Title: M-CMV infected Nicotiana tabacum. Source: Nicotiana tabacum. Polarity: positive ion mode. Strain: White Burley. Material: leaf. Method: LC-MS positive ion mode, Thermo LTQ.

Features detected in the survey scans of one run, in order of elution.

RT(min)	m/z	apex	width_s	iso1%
0.56	548.1	3.9e4	3	-
0.56	599.1	3.8e4	5	-
0.56	447.0	3.8e4	5	-
0.56	482.1	3.3e4	2	-
0.56	196.9	3.3e4	5	-
0.56	561.0	3.2e4	3	-
0.56	670.8	3.0e4	4	-
0.56	726.2	2.8e4	3	-
0.56	330.8	2.7e4	3	-
0.56	743.1	2.7e4	6	-
0.56	368.9	2.5e4	6	-
0.56	725.1	2.5e4	5	-
0.56	826.7	2.4e4	5	-
0.56	653.8	2.4e4	3	-
0.56	553.9	2.3e4	6	-
0.56	566.1	2.3e4	5	-
0.56	452.7	2.3e4	4	-
0.56	710.7	2.2e4	3	-
0.56	813.8	2.2e4	7	-
0.56	440.0	2.2e4	4	-
0.56	906.4	2.0e4	7	-
0.56	871.6	1.8e4	6	-
0.56	260.1	1.8e4	4	-
0.56	288.0	1.7e4	6	-
0.56	332.9	1.6e4	3	-
0.56	720.2	1.6e4	3	-
0.56	307.8	1.5e4	4	-
0.56	622.7	1.5e4	3	-
0.56	216.9	6.8e4	6	-
0.56	364.4	6.6e4	6	34
0.56	188.8	5.4e4	6	-
0.56	175.9	5.3e4	5	-
0.56	502.6	5.1e4	3	-
0.56	445.1	4.8e4	5	-
0.56	504.7	4.3e4	3	-
0.56	431.2	3.8e4	5	-
0.56	645.1	3.5e4	5	-
0.56	559.2	3.3e4	3	-
0.56	681.9	3.2e4	5	-
0.56	142.0	3.0e4	6	-
0.56	508.8	3.0e4	5	-
0.56	745.7	3.0e4	3	-
0.56	888.9	2.8e4	3	-
0.56	451.7	2.8e4	3	-
0.56	971.9	2.7e4	4	-
0.56	766.6	2.7e4	4	-
0.56	192.0	2.7e4	4	-
0.56	516.1	2.7e4	6	-
0.56	708.1	2.6e4	3	-
0.56	796.1	2.6e4	4	-
0.56	611.4	2.5e4	5	-
0.56	512.0	2.4e4	3	-
0.56	758.4	2.1e4	3	-
0.56	543.2	2.1e4	5	-
0.56	963.0	2.0e4	5	-
0.56	492.0	2.0e4	3	-
0.56	653.2	2.0e4	3	-
0.56	579.7	1.8e4	3	-
0.56	777.2	1.7e4	3	-
0.56	712.6	1.7e4	4	-
0.56	421.4	1.6e4	4	-
0.56	465.8	1.6e4	3	-
0.56	294.0	1.6e4	5	-
0.56	407.9	1.5e4	4	-
0.56	995.6	1.5e4	3	-
0.57	160.1	7.7e4	5	-
0.57	262.2	7.0e4	3	-
0.57	362.5	6.2e4	5	-
0.57	460.9	5.8e4	4	-
0.57	276.7	5.3e4	3	-
0.57	658.8	5.2e4	2	-
0.57	573.0	5.2e4	5	-
0.57	773.4	5.2e4	3	41
0.57	531.9	5.1e4	3	-
0.57	203.1	5.0e4	6	-
0.57	416.2	5.0e4	5	-
0.57	589.0	4.8e4	4	-
0.57	489.9	4.5e4	3	-
0.57	657.3	4.5e4	2	-
0.57	557.0	4.5e4	7	-
0.57	230.9	4.2e4	4	-
0.57	188.1	4.1e4	6	-
0.57	161.1	4.0e4	6	-
0.57	547.1	3.8e4	6	-
0.57	305.3	3.7e4	3	-
0.57	266.8	3.7e4	3	-
0.57	575.0	3.6e4	6	-
0.57	532.9	3.5e4	6	-
0.57	467.0	3.4e4	5	-
0.57	717.7	3.4e4	6	-
0.57	914.2	3.3e4	2	-
0.57	567.5	3.2e4	4	-
0.57	490.7	3.1e4	3	-
0.57	696.4	3.1e4	3	-
0.57	529.7	3.0e4	4	-
0.57	306.6	3.0e4	5	-
0.57	412.3	3.0e4	3	-
0.57	742.2	3.0e4	4	-
0.57	366.3	3.0e4	3	-
0.57	268.7	3.0e4	2	-
